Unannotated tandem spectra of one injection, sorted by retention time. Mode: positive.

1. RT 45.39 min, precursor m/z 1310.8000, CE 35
Peak m/z,Intensity
470.330,27
745.373,44
1102.880,100
1170.136,30
1172.145,25
1187.770,27
1199.228,26
1208.249,26
1251.691,42
1266.780,42

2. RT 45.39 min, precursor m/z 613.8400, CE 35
Peak m/z,Intensity
278.252,24
292.191,18
300.048,15
347.057,16
371.070,10
389.277,77
483.022,12
585.246,89
595.882,28
596.495,100

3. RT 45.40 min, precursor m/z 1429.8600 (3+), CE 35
Peak m/z,Intensity
1891.276,10
1917.565,15
1919.981,39
1933.958,100
1943.417,8
1951.411,47
1983.190,10
1989.917,8

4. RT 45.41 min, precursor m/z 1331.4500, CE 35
Peak m/z,Intensity
765.733,69
985.462,18
994.656,45
1003.013,93
1104.706,100
1151.256,54
1259.489,37
1277.228,16
1281.147,50
1315.932,37

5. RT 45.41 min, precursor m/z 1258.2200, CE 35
Peak m/z,Intensity
501.397,68
584.544,77
684.166,100
1089.016,71
1116.305,95
1138.504,81
1140.076,49

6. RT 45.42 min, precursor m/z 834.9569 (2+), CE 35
Peak m/z,Intensity
687.717,27
730.298,35
817.687,27
882.707,36
939.691,100
940.751,90
1249.869,86
1378.307,41
1441.045,27
1441.831,93

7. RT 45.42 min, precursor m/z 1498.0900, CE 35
Peak m/z,Intensity
550.483,18
556.646,28
672.699,100
711.268,67
779.212,20
879.665,76
1141.436,39
1366.658,60
1479.749,41

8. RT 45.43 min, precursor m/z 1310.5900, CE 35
Peak m/z,Intensity
718.567,69
876.226,39
1000.805,42
1050.255,35
1103.090,64
1151.100,35
1199.261,100
1236.558,31
1253.936,32
1265.926,43

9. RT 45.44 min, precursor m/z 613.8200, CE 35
Peak m/z,Intensity
261.100,16
360.387,6
401.283,15
429.755,10
466.413,19
530.499,27
550.257,33
567.080,18
578.850,18
597.384,100

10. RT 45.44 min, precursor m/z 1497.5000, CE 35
Peak m/z,Intensity
435.976,62
563.384,60
711.867,45
1210.088,100
1270.644,85

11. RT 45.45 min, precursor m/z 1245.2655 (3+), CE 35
Peak m/z,Intensity
1228.503,18
1891.028,100
1898.589,18
1919.878,48
1926.767,12
1948.885,18
1967.570,18
1968.741,13
1970.601,60
1982.995,17

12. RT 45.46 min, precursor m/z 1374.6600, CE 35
Peak m/z,Intensity
540.525,20
793.123,25
823.747,37
1095.964,100
1129.579,25
1135.620,65
1273.908,66
1287.205,33
1346.590,58
1356.931,52

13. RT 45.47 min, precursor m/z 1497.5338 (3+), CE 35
Peak m/z,Intensity
1455.785,10
1924.639,19
1928.357,15
1932.126,47
1946.033,38
1953.743,18
1975.696,45
1989.571,91
1991.183,22
1991.890,100

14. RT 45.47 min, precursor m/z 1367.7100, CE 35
Peak m/z,Intensity
599.355,100
636.370,54
770.618,60

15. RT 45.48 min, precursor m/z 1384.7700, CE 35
Peak m/z,Intensity
1181.637,100
1189.814,24

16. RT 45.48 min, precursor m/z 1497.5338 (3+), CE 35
Peak m/z,Intensity
1917.879,48
1936.090,39
1948.396,100
1950.346,41
1953.731,78
1966.228,59
1969.186,45
1973.815,60
1986.472,88
1987.524,51

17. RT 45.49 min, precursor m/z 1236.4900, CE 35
Peak m/z,Intensity
521.432,15
564.974,14
967.200,21
1014.998,27
1202.489,56
1216.740,16
1218.425,100

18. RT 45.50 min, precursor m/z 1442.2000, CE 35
Peak m/z,Intensity
1391.891,60
1392.725,91
1396.604,63
1406.532,100
1424.585,94

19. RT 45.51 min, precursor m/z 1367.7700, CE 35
Peak m/z,Intensity
525.443,71
688.020,77
911.503,63
1093.655,100
1235.756,76

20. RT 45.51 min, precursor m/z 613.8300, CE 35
Peak m/z,Intensity
389.277,38
455.327,19
486.393,25
506.079,21
542.489,18
577.731,18
579.276,24
596.640,100
597.449,46
599.385,53

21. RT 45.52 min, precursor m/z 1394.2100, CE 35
Peak m/z,Intensity
516.735,74
541.090,16
602.289,19
1093.281,100
1144.280,20
1282.708,27
1323.575,69
1335.827,18
1375.736,25
1376.652,74

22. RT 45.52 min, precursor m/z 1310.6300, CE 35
Peak m/z,Intensity
605.358,27
643.569,100
682.216,36
695.739,42
753.418,42
1066.451,91
1120.402,34
1162.377,100
1207.378,61
1212.802,28

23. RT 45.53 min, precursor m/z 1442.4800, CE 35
Peak m/z,Intensity
492.250,31
566.993,27
646.663,16
886.596,20
1054.704,30
1197.893,29
1233.064,40
1389.840,100

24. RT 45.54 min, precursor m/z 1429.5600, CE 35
Peak m/z,Intensity
472.423,73
876.105,100
905.745,77
975.526,50
1066.768,54
1292.708,52
1345.043,88
1350.373,56
1401.792,38
1413.713,60

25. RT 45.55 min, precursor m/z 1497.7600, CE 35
Peak m/z,Intensity
531.572,8
627.437,20
825.084,12
943.652,18
1135.209,100
1388.776,19
1411.134,55
1412.880,19
1415.733,15
1479.663,11

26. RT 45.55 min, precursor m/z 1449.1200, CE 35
Peak m/z,Intensity
599.402,49
657.319,36
670.048,28
819.613,35
841.562,100
934.575,40
1095.148,81
1220.533,32
1229.423,28
1376.681,50

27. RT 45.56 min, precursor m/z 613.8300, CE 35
Peak m/z,Intensity
370.422,19
444.842,52
466.401,50
471.175,53
495.574,30
575.221,42
577.361,34
585.338,30
596.134,100
596.999,43

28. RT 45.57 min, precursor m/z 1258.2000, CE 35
Peak m/z,Intensity
934.032,76
957.207,39
1040.126,41
1116.277,73
1117.402,46
1145.762,40
1149.704,38
1186.723,100
1204.099,78
1239.240,39

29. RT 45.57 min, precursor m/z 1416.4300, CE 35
Peak m/z,Intensity
864.483,38
996.352,36
1155.712,30
1345.760,100
1388.562,18
1397.636,62
1398.833,17

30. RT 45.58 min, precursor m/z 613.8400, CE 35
Peak m/z,Intensity
239.061,15
457.542,16
484.304,20
485.284,18
527.313,18
579.815,13
586.510,18
595.586,34
597.006,100
597.644,13

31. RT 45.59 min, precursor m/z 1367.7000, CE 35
Peak m/z,Intensity
915.711,30
1238.815,46
1324.240,26
1348.510,100

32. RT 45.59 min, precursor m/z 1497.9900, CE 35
Peak m/z,Intensity
553.034,81
812.163,54
948.521,92
1025.288,100
1044.380,82
1172.187,34
1412.020,96

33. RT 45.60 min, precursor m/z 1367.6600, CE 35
Peak m/z,Intensity
677.579,29
705.192,35
1167.270,72
1176.809,91
1230.895,100
1267.790,22
1337.230,70
1348.988,19

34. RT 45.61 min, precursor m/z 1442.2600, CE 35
Peak m/z,Intensity
396.258,22
406.653,57
698.483,20
710.365,100
1228.006,22
1317.852,34
1355.551,34
1356.581,79
1398.641,51
1423.696,81

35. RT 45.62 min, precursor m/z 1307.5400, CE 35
Peak m/z,Intensity
803.652,16
840.510,33
954.959,15
1047.712,15
1145.412,14
1193.173,19
1232.773,36
1234.917,20
1289.889,15
1295.860,100

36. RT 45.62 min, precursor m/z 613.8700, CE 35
Peak m/z,Intensity
193.117,15
197.089,20
260.980,15
519.071,23
568.521,20
579.323,26
582.164,100
593.218,59
595.371,74
597.212,31

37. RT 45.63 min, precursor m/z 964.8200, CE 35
Peak m/z,Intensity
506.171,28
577.572,25
702.082,41
763.630,100
785.625,24
849.980,30
852.497,22
925.140,39
947.187,41
948.033,46

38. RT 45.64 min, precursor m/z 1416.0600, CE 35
Peak m/z,Intensity
545.384,55
611.625,28
828.616,15
995.465,14
1013.703,28
1051.944,43
1093.334,28
1287.626,12
1319.042,46
1396.539,100

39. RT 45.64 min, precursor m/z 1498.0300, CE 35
Peak m/z,Intensity
943.083,35
1414.964,24
1425.736,94
1472.641,12
1478.720,100

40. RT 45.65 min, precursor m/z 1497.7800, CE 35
Peak m/z,Intensity
686.469,54
762.856,74
819.448,41
1128.469,100
1196.462,51
1343.853,71
1454.369,37

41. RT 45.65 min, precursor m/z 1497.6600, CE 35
Peak m/z,Intensity
596.375,54
934.492,24
1055.419,79
1333.496,36
1379.212,31
1452.185,19
1480.433,100

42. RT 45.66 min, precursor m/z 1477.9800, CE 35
Peak m/z,Intensity
400.469,30
444.863,19
632.436,19
838.262,19
1047.734,59
1106.413,25
1131.360,28
1315.807,39
1406.585,100
1460.853,27

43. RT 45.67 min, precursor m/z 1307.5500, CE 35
Peak m/z,Intensity
375.237,16
696.482,23
910.590,100
1245.010,27
1288.980,90

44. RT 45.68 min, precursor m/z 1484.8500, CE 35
Peak m/z,Intensity
892.510,27
932.312,22
952.738,20
1220.885,12
1249.956,15
1327.958,100

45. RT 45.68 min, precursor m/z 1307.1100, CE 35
Peak m/z,Intensity
656.385,14
830.568,12
837.654,9
936.377,9
1277.544,8
1284.282,69
1289.737,100
1291.747,42
1294.703,23

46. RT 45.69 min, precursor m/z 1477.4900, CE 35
Peak m/z,Intensity
1041.783,37
1044.431,100
1245.847,17
1377.318,10
1459.122,64

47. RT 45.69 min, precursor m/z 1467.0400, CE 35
Peak m/z,Intensity
829.443,43
951.428,29
982.829,30
985.991,48
1324.900,14
1352.573,59
1409.248,100
1449.627,27
1451.953,85

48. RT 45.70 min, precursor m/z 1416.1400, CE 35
Peak m/z,Intensity
512.205,16
729.544,25
784.607,29
1019.574,22
1350.888,100
1372.023,26
1382.014,30
1389.525,38
1398.051,22
1398.741,38

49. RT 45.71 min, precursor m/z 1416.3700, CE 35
Peak m/z,Intensity
696.323,94
782.800,83
810.318,37
894.508,42
1072.835,41
1400.553,100

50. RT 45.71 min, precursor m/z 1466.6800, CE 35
Peak m/z,Intensity
482.325,35
736.778,68
767.027,45
946.556,11
1053.785,100
1293.157,41
1351.567,33
1438.764,45
1448.996,55

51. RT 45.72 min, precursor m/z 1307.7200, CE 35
Peak m/z,Intensity
598.170,57
809.693,79
875.857,90
953.636,60
997.051,64
1128.108,100
1178.556,45
1189.391,48
1290.255,79

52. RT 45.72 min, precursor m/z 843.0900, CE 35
Peak m/z,Intensity
481.513,48
518.455,26
617.391,42
723.794,33
741.566,48
753.165,37
779.321,80
800.414,100
822.171,70
824.820,79

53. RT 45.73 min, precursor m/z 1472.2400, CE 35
Peak m/z,Intensity
628.373,52
659.066,31
820.534,58
836.986,99
903.593,100
987.590,86
1086.603,63
1426.908,32
1453.385,94
1454.182,62

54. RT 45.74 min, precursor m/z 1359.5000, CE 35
Peak m/z,Intensity
395.974,25
492.678,23
597.409,34
867.935,39
1146.158,28
1199.578,100
1257.407,19
1316.834,39
1337.011,80
1342.022,17

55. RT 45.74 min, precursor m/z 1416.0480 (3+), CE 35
Peak m/z,Intensity
1890.749,56
1925.502,27
1932.426,100
1944.595,32
1957.589,28
1966.279,55
1969.042,22
1970.754,80
1983.447,23
1998.486,35

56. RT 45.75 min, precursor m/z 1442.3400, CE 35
Peak m/z,Intensity
614.089,99
999.757,100
1108.352,35
1267.129,99
1293.584,47
1363.838,79
1371.535,54
1424.800,75

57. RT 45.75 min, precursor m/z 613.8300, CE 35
Peak m/z,Intensity
277.231,30
346.416,25
431.726,32
449.039,42
558.069,38
562.095,41
577.729,31
580.305,38
586.406,100
595.694,64

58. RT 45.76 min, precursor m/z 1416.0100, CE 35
Peak m/z,Intensity
567.596,57
815.655,56
903.839,92
925.558,70
1224.564,53
1305.531,98
1358.005,70
1362.539,100
1381.514,84
1401.201,93

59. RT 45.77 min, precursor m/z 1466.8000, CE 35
Peak m/z,Intensity
565.083,31
826.513,56
981.478,31
1232.396,53
1251.876,100
1369.854,58
1415.581,65
1421.473,34
1432.140,30
1439.078,89

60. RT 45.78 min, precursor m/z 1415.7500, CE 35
Peak m/z,Intensity
604.997,100
1263.619,79

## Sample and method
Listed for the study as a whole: food metagenome, blank sample
Mass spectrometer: LTQ-FT (Thermo Fisher Scientific)
Run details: food: Bread; organism: food metagenome
Project: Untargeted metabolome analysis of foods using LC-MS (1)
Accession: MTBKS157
